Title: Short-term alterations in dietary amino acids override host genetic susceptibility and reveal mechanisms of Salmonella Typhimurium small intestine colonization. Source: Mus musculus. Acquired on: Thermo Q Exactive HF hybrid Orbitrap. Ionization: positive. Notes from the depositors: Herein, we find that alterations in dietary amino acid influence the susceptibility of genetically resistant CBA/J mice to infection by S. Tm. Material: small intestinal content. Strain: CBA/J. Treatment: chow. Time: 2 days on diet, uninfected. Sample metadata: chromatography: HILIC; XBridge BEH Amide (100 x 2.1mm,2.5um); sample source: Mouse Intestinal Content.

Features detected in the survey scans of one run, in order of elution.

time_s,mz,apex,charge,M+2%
336,152.082,4.2e5,-,-
336,257.053,2.5e6,1,8
336,722.312,2.4e6,1,9
336,203.139,1.6e6,-,-
336,106.086,7.7e5,-,-
336,324.132,5.7e5,1,-
336,658.296,4.6e5,1,-
336,471.221,4.0e5,1,-
336,312.132,7.3e5,1,7
336,227.139,5.4e5,1,-
336,271.105,5.4e5,1,-
336,241.079,4.5e5,-,-
337,162.113,1.8e6,1,-
337,706.338,8.5e5,1,12
337,274.176,4.3e5,1,-
337,231.145,4.2e5,-,-
338,233.150,1.7e6,1,-
338,106.086,1.0e6,-,-
338,204.123,3.2e6,1,-
338,230.114,4.0e5,-,-
338,273.119,8.9e5,1,-
338,212.103,5.3e5,-,-
339,332.218,6.2e5,1,-
339,262.119,4.7e5,-,-
339,486.292,7.0e5,-,-
339,380.181,3.7e5,-,-
339,294.181,3.9e5,-,-
340,304.187,1.2e6,1,-
340,283.140,9.5e5,1,-
340,223.108,9.3e5,1,-
341,229.155,3.2e6,-,-
341,264.134,2.7e6,1,-
341,409.244,5.6e5,1,-
341,226.071,4.6e5,-,-
341,162.076,1.9e6,1,-
341,286.176,5.7e5,-,-
341,669.437,4.9e5,-,-
341,347.192,3.7e5,-,-
341,346.197,7.8e5,1,-
341,360.213,5.8e5,-,-
341,168.066,1.7e6,1,-
341,558.186,1.4e6,1,-
341,186.112,7.6e5,-,-
341,281.149,6.9e5,1,-
341,345.213,4.5e5,1,-
341,505.193,4.1e5,1,-
341,318.202,3.9e5,-,-
342,359.229,2.7e6,1,-
342,344.145,1.3e6,-,-
342,668.434,1.3e6,-,-
342,291.163,1.1e6,2,-
342,297.144,8.9e5,-,-
342,401.239,7.1e5,1,-
342,535.089,7.0e5,-,-
342,247.111,6.4e5,-,-
342,378.133,6.2e5,1,-
342,160.097,5.5e5,-,-
342,155.093,5.3e5,-,-
342,87.044,4.0e5,-,-
342,389.203,4.0e5,-,-
342,343.161,3.7e5,-,-
342,285.156,1.7e6,1,-
342,514.160,1.6e6,-,-
342,440.112,9.7e5,-,-
342,243.134,8.5e5,-,-
342,350.101,4.7e5,-,-
342,316.187,4.3e5,-,-
342,260.160,3.9e5,-,-
342,130.086,3.8e5,-,-
342,104.071,1.4e6,-,-
342,258.108,8.5e5,-,-
342,148.097,6.2e5,-,-
342,86.060,3.9e5,-,-
343,330.129,5.6e5,-,-
343,544.311,5.6e5,-,-
343,329.145,4.9e5,-,-
343,615.277,2.0e6,1,-
343,276.119,6.1e5,-,-
343,378.169,5.6e5,-,-
343,348.140,5.0e5,-,-
343,144.066,3.9e5,-,-
343,261.144,2.1e6,1,-
343,208.064,1.7e6,-,-
343,533.325,1.0e6,-,-
343,176.128,1.0e6,-,-
343,171.738,9.5e5,-,-
343,284.124,8.8e5,-,-
343,498.288,8.0e5,1,-
343,221.095,4.8e5,-,-
343,130.050,4.8e5,-,-
343,515.164,3.7e5,-,-
343,224.078,2.7e6,1,-
343,186.087,2.1e6,-,-
343,264.108,2.0e6,-,-
343,268.093,1.7e6,-,-
343,519.115,1.5e6,1,-
343,231.097,1.4e6,1,-
343,227.102,1.3e6,1,-
343,170.603,9.7e5,-,-
343,249.108,7.0e5,-,-
343,179.074,7.0e5,-,-
343,685.249,5.0e5,1,-
343,630.308,4.7e5,1,-
343,209.092,4.2e5,-,-
343,272.160,4.1e5,-,-
343,230.152,4.0e5,-,-
344,356.155,2.7e6,-,-
344,190.107,1.6e6,-,-
344,337.106,1.3e6,1,-
344,244.093,7.9e5,-,-
344,474.173,6.8e5,1,-
344,401.166,5.6e5,-,-
344,205.082,5.4e5,-,-
344,400.182,4.5e5,-,-
344,355.161,8.4e5,1,44
344,166.135,7.2e5,-,-
344,92.037,5.9e5,-,-
344,277.103,5.3e5,-,-
344,413.141,4.2e5,-,-
344,480.278,4.1e5,-,-
344,384.115,1.0e6,1,-
344,111.148,6.5e5,-,-
344,267.134,1.2e6,1,-
344,143.082,6.7e5,-,-
344,233.077,4.1e5,-,-
344,178.072,3.8e5,-,-
345,276.660,6.5e5,-,-
345,74.096,3.3e6,-,-
345,245.149,1.0e6,1,-
345,213.087,7.6e5,-,-
345,303.071,1.5e6,1,-
345,113.107,1.4e6,-,-
345,404.186,1.1e6,1,-
345,342.129,5.9e5,1,-
346,276.158,2.1e6,-,-
346,325.053,5.6e5,-,-
346,391.207,4.1e5,-,-
346,361.110,4.0e5,-,-
346,242.102,3.9e5,-,-
346,279.134,1.3e6,1,-
346,745.427,7.5e5,-,-
346,433.265,5.4e5,1,-
346,138.055,8.1e5,-,-
346,245.077,5.7e5,-,-
346,226.082,5.0e5,-,-
346,271.122,7.8e5,-,-
346,234.091,4.0e5,-,-
347,403.164,7.0e5,-,-
348,172.172,2.3e6,-,-
348,113.107,1.7e6,-,-
348,239.150,6.8e5,-,-
348,226.155,6.8e5,-,-
348,122.071,6.0e5,1,-
349,146.129,1.2e6,1,-
350,205.071,5.4e5,-,-
350,423.090,9.6e5,-,-
350,221.092,4.1e5,1,-
352,303.155,9.1e5,-,-
354,118.086,2.2e6,-,-
354,695.378,1.1e6,1,-
354,74.096,3.1e6,-,-
355,486.292,8.0e5,1,-
355,508.274,6.4e5,1,-
356,168.066,2.2e6,1,-
357,689.391,4.2e5,-,-
357,103.087,6.1e5,-,-
357,389.203,5.5e5,-,-
357,307.140,4.3e5,-,-
357,688.387,1.1e6,-,-
357,223.108,8.2e5,-,-
357,710.369,6.6e5,1,-
357,304.187,5.0e5,-,-
358,326.168,4.8e5,-,-
358,119.090,9.8e5,-,-
358,86.060,9.6e5,-,-
358,233.150,7.0e5,1,-
358,145.072,4.4e5,-,-
359,114.066,9.1e5,-,-
359,411.185,5.2e5,1,-
359,217.068,2.0e6,-,-
359,80.131,2.9e6,-,-
359,150.077,6.8e5,-,-
359,600.291,6.2e5,1,-
359,189.069,6.0e5,-,-
360,95.049,4.8e5,-,-
360,147.044,1.1e6,1,-
361,123.044,2.1e6,1,-
361,306.145,1.6e6,-,-
361,204.063,4.6e5,-,-
361,119.049,1.2e6,-,-
361,224.139,1.6e6,1,-
361,241.129,4.0e5,-,-
361,381.210,8.5e5,1,-
361,238.118,6.0e5,-,-
362,213.123,2.4e6,-,-
362,260.160,1.4e6,-,-
362,91.055,7.4e5,1,-
362,297.144,5.1e5,1,-
362,160.097,2.1e6,-,-
362,119.090,1.5e6,-,-
